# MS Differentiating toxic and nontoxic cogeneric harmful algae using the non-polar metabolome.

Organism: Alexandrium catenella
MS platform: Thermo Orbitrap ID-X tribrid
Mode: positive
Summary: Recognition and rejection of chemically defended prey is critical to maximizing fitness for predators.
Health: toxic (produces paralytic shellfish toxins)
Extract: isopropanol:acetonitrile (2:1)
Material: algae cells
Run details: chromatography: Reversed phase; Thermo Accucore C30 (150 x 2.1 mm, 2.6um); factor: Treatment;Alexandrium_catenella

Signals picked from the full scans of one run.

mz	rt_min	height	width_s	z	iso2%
902.724	7.47	4.0e6	4	1	-
827.696	7.47	2.3e6	4	-	-
1036.833	7.47	1.8e6	9	1	-
1430.046	7.47	1.2e6	4	1	62
1687.378	7.47	1.1e6	2	1	-
1711.382	7.47	6.2e5	6	-	-
1544.093	7.48	2.9e6	4	1	59
815.547	7.48	2.9e6	4	1	-
1068.802	7.48	2.8e6	4	1	-
1018.786	7.48	1.8e6	4	1	-
843.726	7.48	1.8e6	2	-	-
1712.385	7.48	1.3e6	6	1	-
893.663	7.49	1.8e6	4	-	-
1737.396	7.49	1.3e6	7	1	81
902.652	7.49	9.1e5	4	1	-
1050.849	7.49	7.7e5	9	1	-
950.802	7.49	7.6e5	4	-	-
822.755	7.49	7.5e5	3	-	-
1004.849	7.49	6.0e5	4	1	-
982.807	7.49	5.0e5	4	-	-
776.677	7.50	2.3e6	4	1	23
842.724	7.50	2.2e6	3	1	-
1062.849	7.50	2.0e6	3	1	-
1076.864	7.50	1.5e6	3	1	23
834.755	7.50	6.2e5	3	-	-
1686.370	7.50	5.9e5	3	-	-
1571.994	7.50	5.8e5	6	1	-
1187.905	7.50	4.9e5	3	-	-
1021.804	7.50	4.4e5	3	-	-
1737.495	7.50	4.3e5	4	-	-
956.766	7.50	4.2e5	4	-	-
738.661	7.51	3.9e6	4	1	13
819.648	7.51	3.1e6	3	1	-
968.760	7.51	2.7e6	4	-	-
764.677	7.51	2.4e6	4	1	12
734.588	7.51	1.0e6	3	1	-
1034.838	7.51	8.6e5	6	1	-
808.739	7.51	8.3e5	4	-	-
997.726	7.51	8.1e5	3	1	-
1407.138	7.51	8.0e5	5	1	51
1431.000	7.51	8.0e5	3	1	53
1435.096	7.51	7.6e5	4	1	-
458.420	7.51	4.9e5	4	-	-
971.710	7.51	4.9e5	3	-	-
478.389	7.52	3.2e6	7	1	-
836.749	7.52	1.9e6	4	1	-
923.854	7.52	1.1e6	3	1	-
493.408	7.52	6.7e5	4	-	-
338.342	7.52	4.1e5	4	-	-
897.695	7.53	2.9e6	4	1	20
920.771	7.53	1.9e6	3	1	-
976.833	7.54	4.1e6	4	1	26
921.695	7.54	3.7e6	4	1	22
871.679	7.54	2.8e6	4	1	12
910.750	7.54	5.7e5	3	-	-
947.710	7.55	4.4e6	3	1	30
960.859	7.55	3.3e6	4	1	20
970.786	7.55	3.2e6	3	1	21
878.724	7.55	3.2e6	4	1	22
1444.062	7.55	1.8e6	4	1	44
936.766	7.55	1.8e6	4	1	-
934.844	7.55	1.6e6	3	1	-
938.809	7.55	1.5e6	12	-	-
1817.455	7.55	1.3e6	3	1	55
974.875	7.55	1.3e6	5	1	-
1842.463	7.55	1.3e6	3	1	43
1791.442	7.55	1.1e6	3	-	-
937.870	7.55	1.1e6	3	1	-
969.764	7.55	1.0e6	4	-	-
895.736	7.55	1.0e6	3	1	-
918.812	7.55	7.7e5	6	1	-
948.859	7.55	7.2e5	3	-	-
1869.482	7.55	6.8e5	3	-	-
1006.844	7.55	6.4e5	2	-	-
930.756	7.55	6.1e5	3	1	-
1591.174	7.55	5.9e5	4	-	-
864.765	7.56	4.7e6	4	1	-
980.770	7.56	2.2e6	4	1	-
954.754	7.56	1.9e6	4	1	-
1451.402	7.56	1.7e6	3	1	-
904.739	7.56	1.2e6	3	-	-
1291.406	7.56	1.0e6	3	1	76
1290.406	7.56	6.6e5	4	-	-
927.765	7.56	6.0e5	5	1	-
873.754	7.56	5.9e5	4	-	-
795.648	7.57	3.0e6	5	1	18
838.750	7.57	8.3e5	4	1	-
1044.801	7.57	8.1e5	3	1	49
1770.384	7.57	7.0e5	8	1	-
1794.454	7.57	6.5e5	3	-	-
871.779	7.57	6.0e5	3	-	-
1744.368	7.57	5.9e5	4	1	-
1720.365	7.57	5.6e5	7	-	-
1694.352	7.57	5.6e5	5	1	108
1739.413	7.57	2.8e6	3	1	60
896.792	7.57	1.8e6	4	1	-
820.651	7.57	1.4e6	6	-	-
1713.397	7.57	1.3e6	3	1	-
1563.350	7.57	9.9e5	3	1	-
861.637	7.57	8.3e5	5	1	-
1538.184	7.57	6.9e5	4	-	-
545.456	7.57	6.4e5	2	-	-
1470.077	7.57	6.0e5	6	1	-
818.724	7.58	2.7e6	4	1	19
1618.321	7.58	1.3e6	4	1	58
846.754	7.58	1.1e6	5	1	-
595.472	7.58	8.2e5	3	-	-
831.719	7.58	4.4e5	4	-	-
896.770	7.59	3.6e6	3	1	-
1668.337	7.59	3.4e6	3	1	69
1689.397	7.59	3.0e6	4	1	79
828.708	7.59	2.3e6	4	1	-
1587.350	7.59	1.4e6	3	1	88
495.441	7.59	1.3e6	4	-	-
882.755	7.59	1.1e6	4	1	-
1020.823	7.59	1.1e6	4	1	-
898.750	7.59	1.1e6	4	1	-
870.776	7.59	8.2e5	4	-	-
1046.838	7.59	8.1e5	5	-	-
1611.350	7.59	6.9e5	3	-	-
913.650	7.59	6.2e5	3	-	-
833.820	7.59	5.2e5	2	-	-
1027.815	7.59	5.0e5	5	-	-
1746.378	7.59	4.9e5	6	-	-
523.472	7.59	4.2e5	3	-	-
937.805	7.60	4.5e6	11	-	-
819.648	7.60	2.6e6	4	-	-
752.677	7.60	2.2e6	4	1	-
832.697	7.60	1.6e6	3	1	-
1642.321	7.60	1.3e6	3	1	80
881.734	7.60	1.3e6	4	1	-
726.661	7.60	1.1e6	4	1	-
938.781	7.60	8.8e5	8	1	-
821.656	7.60	5.4e5	4	-	-
802.692	7.61	1.5e6	4	1	-
901.748	7.61	1.2e6	5	-	-
1459.080	7.61	8.1e5	2	-	-
1721.371	7.62	1.2e6	3	1	-
1772.394	7.62	7.2e5	10	-	-
1047.842	7.62	5.3e5	6	-	-
921.766	7.62	4.5e5	2	-	-
1791.444	7.63	3.2e6	3	1	-
1715.413	7.63	2.7e6	3	1	-
988.832	7.63	1.6e6	4	-	-
1742.431	7.63	1.5e6	6	-	-
900.744	7.63	1.3e6	4	-	-
984.802	7.63	5.5e5	3	-	-
1796.400	7.63	5.1e5	3	1	81
897.694	7.64	4.1e6	6	1	22
1765.428	7.64	3.1e6	7	1	96
736.718	7.64	8.7e5	4	1	-
1893.491	7.65	4.4e6	3	1	75
1817.460	7.65	3.5e6	4	1	85
1054.871	7.65	3.4e6	4	-	-
1843.474	7.65	2.7e6	3	1	84
1867.475	7.65	2.4e6	3	1	98
920.771	7.65	2.4e6	4	-	-
1919.506	7.65	2.0e6	4	1	109
1024.833	7.65	1.8e6	4	1	-
948.801	7.65	1.2e6	4	1	-
1848.430	7.65	6.4e5	4	1	90
823.823	7.65	5.3e5	3	1	-
996.801	7.66	4.2e6	4	-	-
999.821	7.66	1.3e6	3	-	-
1898.446	7.66	1.1e6	2	1	66
1456.036	7.66	9.2e5	3	-	-
1822.415	7.66	8.1e5	4	1	-
1496.092	7.66	7.0e5	3	1	-
1925.465	7.66	6.0e5	3	-	-
1872.430	7.66	5.5e5	3	1	-
1455.032	7.66	5.0e5	4	-	-
1850.570	7.66	4.5e5	4	-	-
904.739	7.68	1.8e6	4	1	-
772.649	7.68	1.8e6	3	1	-
878.723	7.68	1.6e6	4	1	-
1365.425	7.68	1.4e6	3	1	91
910.807	7.68	1.1e6	3	1	-
1364.424	7.68	8.6e5	3	-	-
1433.142	7.68	6.5e5	4	1	-
1747.387	7.68	5.8e5	6	-	-
1768.447	7.68	3.5e6	7	-	-
778.692	7.68	2.2e6	5	1	-
1773.403	7.68	9.8e5	3	1	41
1526.421	7.68	9.4e5	3	1	106
1570.487	7.68	6.0e5	2	1	-
1572.124	7.69	4.3e6	3	1	53
870.755	7.69	3.8e6	3	1	18
821.663	7.69	3.3e6	3	1	19
1433.015	7.69	2.0e6	3	1	37
1132.854	7.69	1.8e6	6	1	-
1667.412	7.69	1.6e6	6	1	-
1697.052	7.69	1.1e6	2	1	55
1646.353	7.69	1.0e6	2	-	-
1672.366	7.69	6.3e5	3	-	-
1723.387	7.69	6.2e5	2	-	-
848.770	7.69	5.1e5	3	-	-
854.723	7.70	3.7e6	4	1	15
1641.397	7.70	1.9e6	5	1	-
1458.077	7.70	1.5e6	3	1	38
1615.382	7.70	7.1e5	2	1	103
1799.419	7.70	6.3e5	3	-	-
1670.423	7.70	5.3e5	3	-	-
458.420	7.70	4.5e5	6	-	-
880.739	7.71	2.6e6	6	1	22
1743.442	7.71	2.3e6	8	1	-
1749.401	7.71	6.0e5	2	-	-
873.695	7.71	5.9e5	3	-	-
923.710	7.72	4.2e6	5	1	24
1793.459	7.72	2.6e6	9	1	100
949.726	7.72	1.5e6	6	1	51
338.342	7.72	6.0e5	8	-	-
972.801	7.73	2.0e6	3	1	-
1769.454	7.73	2.0e6	12	-	-
1845.489	7.74	2.8e6	6	1	88
824.771	7.74	2.0e6	5	-	-
974.817	7.74	1.2e6	3	1	-
952.797	7.74	9.2e5	8	1	-
1042.861	7.74	9.0e5	3	-	-
1022.817	7.75	4.4e6	4	1	-
999.741	7.75	4.1e6	6	1	42
173.449	7.75	2.0e6	3	-	-
824.734	7.75	1.5e6	4	1	-
946.807	7.75	1.4e6	6	1	-
920.791	7.75	1.4e6	4	-	-
1875.451	7.75	1.0e6	4	-	-
1925.465	7.75	9.1e5	4	1	-
989.700	7.75	8.9e5	7	-	-
649.519	7.75	6.8e5	2	-	-
495.441	7.75	6.6e5	4	-	-
1901.461	7.75	4.6e5	7	-	-
810.755	7.76	4.5e6	4	1	13
1717.429	7.76	3.1e6	3	1	-
1971.537	7.76	2.9e6	3	1	-
1691.413	7.76	2.3e6	3	1	-
1050.849	7.76	1.7e6	4	1	-
1010.817	7.76	1.1e6	4	-	-
623.503	7.76	1.1e6	4	-	-
745.632	7.76	8.9e5	6	-	-
771.648	7.76	6.7e5	5	-	-
1950.477	7.76	6.2e5	4	1	-
1850.591	7.76	5.6e5	7	-	-
836.770	7.77	4.6e6	4	1	22
1012.833	7.77	3.0e6	3	-	-
850.786	7.77	2.4e6	5	1	-
173.448	7.77	2.0e6	6	-	-
825.774	7.77	1.8e6	5	-	-
1893.492	7.77	1.7e6	3	1	-
624.507	7.77	1.2e6	3	-	-
1135.873	7.77	1.2e6	6	1	-
1010.800	7.77	9.3e5	4	-	-
1009.796	7.77	8.1e5	3	-	-
769.702	7.77	6.8e5	3	-	-
983.789	7.77	5.8e5	6	-	-
1035.813	7.77	4.6e5	4	-	-
1000.833	7.78	1.4e6	5	1	-
1868.480	7.78	1.0e6	2	-	-
1027.852	7.78	1.0e6	4	-	-
1924.461	7.78	9.5e5	4	-	-
1819.475	7.79	4.5e6	7	1	110
1824.431	7.79	1.1e6	6	-	-
1719.443	7.79	2.9e6	4	1	86
1770.463	7.79	2.2e6	4	1	-
986.817	7.79	1.7e6	4	1	-
1134.870	7.79	1.5e6	4	-	-
1439.444	7.79	1.1e6	3	1	-
279.159	7.79	7.0e5	7	-	-
1799.417	7.79	5.7e5	3	-	-
930.755	7.79	5.3e5	4	-	-
1643.413	7.80	2.8e6	3	1	59
924.802	7.80	1.6e6	4	1	-
895.748	7.80	1.6e6	3	-	-
1472.093	7.80	1.5e6	6	1	32
1568.385	7.80	1.1e6	3	-	-
910.786	7.80	9.7e5	5	-	-
848.770	7.80	9.4e5	4	1	-
1826.438	7.80	7.0e5	5	-	-
1592.385	7.80	6.2e5	6	-	-
874.698	7.81	4.5e6	5	1	-
847.679	7.81	3.6e6	4	1	19
1693.428	7.81	3.6e6	3	1	83
1617.397	7.81	1.7e6	4	1	-
1724.399	7.81	8.7e5	3	1	-
830.724	7.81	5.2e5	5	-	-
889.669	7.81	4.9e5	5	-	-
1698.383	7.82	1.2e6	3	1	-
1648.368	7.82	8.3e5	4	1	65
1599.440	7.82	5.8e5	3	1	-
804.708	7.83	3.7e6	3	1	16
797.663	7.83	3.4e6	4	1	18
1104.896	7.83	1.9e6	3	1	31
1025.757	7.83	1.3e6	4	1	-
1567.382	7.83	9.1e5	4	-	-
874.786	7.83	8.1e5	5	1	-
1643.506	7.83	5.1e5	2	-	-
1622.352	7.83	5.0e5	3	1	-
863.653	7.83	4.5e5	3	-	-
884.769	7.83	4.4e5	4	-	-
1090.880	7.84	2.9e6	4	1	34
820.739	7.84	2.3e6	4	1	-
1046.817	7.84	1.5e6	3	1	-
1160.885	7.84	1.2e6	6	1	51
458.421	7.84	5.2e5	4	-	-
946.786	7.85	4.7e6	3	1	24
478.389	7.85	3.9e6	5	1	-
492.405	7.85	1.6e6	6	1	-
990.849	7.85	1.3e6	4	-	-
866.781	7.85	1.1e6	3	-	-
1447.038	7.85	8.4e5	3	1	-
1148.864	7.85	7.5e5	3	1	-
929.780	7.85	7.0e5	3	-	-
1016.864	7.85	6.7e5	2	-	-
1005.868	7.85	6.0e5	3	-	-
955.796	7.85	4.9e5	4	-	-
857.743	7.85	4.9e5	3	-	-
956.800	7.85	4.8e5	3	-	-
932.770	7.86	4.6e6	3	1	23
940.739	7.86	1.7e6	7	-	-
892.797	7.86	1.4e6	5	1	-
975.741	7.86	1.1e6	3	1	-
750.559	7.86	1.1e6	2	-	-
1081.899	7.86	9.2e5	2	-	-
536.438	7.86	8.8e5	6	-	-
1002.760	7.86	4.9e5	2	-	-
906.755	7.87	4.5e6	4	1	16
1040.864	7.87	2.7e6	4	1	-
1054.880	7.87	1.9e6	3	1	32
1066.880	7.87	1.6e6	3	1	-
1072.832	7.87	1.1e6	4	1	-
824.682	7.87	9.6e5	4	-	-
1874.525	7.87	6.1e5	2	1	-
1675.387	7.87	4.8e5	3	-	-
849.694	7.88	3.8e6	3	1	-
872.770	7.88	3.6e6	3	1	20
1848.510	7.88	1.9e6	3	1	55
1726.411	7.88	1.6e6	7	1	-
900.801	7.88	1.6e6	4	1	-
1823.500	7.88	9.2e5	2	-	-
1700.395	7.88	6.0e5	6	-	-
936.801	7.89	1.2e6	4	-	-
1702.407	7.89	7.7e5	7	-	-
950.817	7.90	3.3e6	7	1	-
922.769	7.90	2.6e6	3	-	-
1619.413	7.90	1.8e6	4	1	52
823.679	7.90	1.4e6	8	-	-
1776.430	7.90	1.3e6	8	1	-
902.719	7.90	6.5e5	3	-	-
549.488	7.91	4.5e6	3	1	-
1645.427	7.91	3.8e6	4	1	-
1753.427	7.91	9.6e5	7	-	-
173.449	7.91	2.1e6	4	-	-
595.472	7.91	1.9e6	3	-	-
1701.403	7.91	1.5e6	3	-	-
910.786	7.91	1.1e6	6	-	-
902.414	7.91	1.1e6	4	-	-
887.193	7.91	8.2e5	4	-	-
937.805	7.91	7.7e5	7	-	-
1850.588	7.91	7.7e5	7	-	-
851.701	7.91	6.4e5	5	-	-
856.739	7.92	1.2e6	9	-	-
885.766	7.92	7.1e5	6	-	-
1693.428	7.93	3.4e6	4	1	-
523.472	7.93	2.1e6	5	-	-
1725.403	7.93	1.7e6	3	-	-
915.684	7.93	1.1e6	6	-	-
1779.444	7.93	6.9e5	10	-	-
173.448	7.94	2.4e6	4	-	-
780.708	7.94	2.0e6	6	1	-
936.785	7.94	1.2e6	6	-	-
910.769	7.94	9.9e5	6	-	-
1750.415	7.95	2.5e6	6	1	86
764.749	7.95	9.6e5	3	-	-
1797.491	7.96	4.7e6	4	1	86
536.438	7.96	2.1e6	4	1	-
791.769	7.96	1.5e6	2	-	-
537.442	7.96	1.0e6	4	-	-
927.821	7.96	9.1e5	3	-	-
1847.506	7.96	6.0e5	3	1	-
878.873	7.96	5.4e5	4	-	-
766.650	7.97	2.2e6	3	1	-
790.765	7.97	1.7e6	4	-	-
954.791	7.97	1.4e6	3	1	-
1778.437	7.97	1.4e6	8	-	-
1024.823	7.97	1.1e6	3	-	-
754.692	7.97	7.3e5	2	-	-
686.612	7.97	6.7e5	2	-	-
949.795	7.98	3.4e6	3	-	-
1174.879	7.98	3.0e6	3	1	42
1031.883	7.98	3.0e6	3	1	-
891.886	7.98	9.6e5	3	-	-
1030.880	7.99	2.9e6	4	-	-
1040.864	7.99	2.7e6	4	1	38
1823.506	7.99	2.4e6	4	1	-
1186.901	7.99	1.4e6	7	1	-
1098.848	7.99	1.4e6	3	1	-
392.288	7.99	1.3e6	18	-	-
975.820	7.99	1.0e6	3	-	-
1802.446	7.99	8.1e5	3	1	93
977.836	7.99	6.9e5	3	-	-
1822.493	7.99	6.7e5	3	-	-
1828.459	7.99	6.2e5	3	1	-
